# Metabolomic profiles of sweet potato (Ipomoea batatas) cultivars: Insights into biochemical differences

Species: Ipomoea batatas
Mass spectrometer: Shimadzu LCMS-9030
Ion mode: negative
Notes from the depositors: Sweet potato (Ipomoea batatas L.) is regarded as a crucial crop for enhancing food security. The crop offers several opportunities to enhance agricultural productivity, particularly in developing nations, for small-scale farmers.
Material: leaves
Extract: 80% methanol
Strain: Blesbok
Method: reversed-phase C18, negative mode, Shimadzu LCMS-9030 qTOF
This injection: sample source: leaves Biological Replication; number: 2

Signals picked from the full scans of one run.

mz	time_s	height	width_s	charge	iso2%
373.150	239	1.5e3	4	-	-
385.105	239	1.4e3	4	-	-
193.445	239	1.3e3	3	-	-
440.020	239	1.2e3	3	-	-
648.147	239	1.1e3	6	-	-
527.051	239	1.1e3	4	-	-
193.474	239	1.1e3	4	-	-
626.126	239	9.8e2	7	-	-
493.175	239	9.3e2	10	-	-
551.108	239	9.0e2	1	-	-
559.147	239	3.0e3	4	1	-
193.394	239	1.7e3	3	-	-
911.137	239	1.4e3	4	1	-
327.088	239	1.1e3	3	-	-
478.107	239	1.1e3	6	-	-
194.125	239	9.2e2	7	-	-
193.649	239	8.3e2	4	-	-
573.166	239	1.5e3	8	-	-
516.614	239	1.3e3	5	-	-
675.137	239	1.2e3	9	-	-
247.055	239	9.9e2	4	-	-
193.980	239	8.2e2	5	-	-
514.992	240	1.9e3	5	-	-
515.933	240	1.4e3	3	-	-
743.278	240	1.3e3	4	-	-
674.125	240	1.1e3	7	-	-
337.033	240	1.0e3	4	-	-
515.314	240	1.0e3	3	-	-
193.966	240	9.0e2	4	-	-
547.220	240	2.6e3	3	-	-
647.143	240	2.3e3	6	-	-
533.094	240	1.5e3	4	-	-
681.181	240	1.2e3	2	-	-
477.234	240	1.2e3	13	-	-
535.184	240	9.1e2	6	-	-
441.178	240	2.5e3	8	-	-
703.133	240	2.5e3	7	-	-
515.780	240	2.5e3	3	-	-
680.163	240	2.0e3	5	-	-
739.228	240	1.7e3	6	-	-
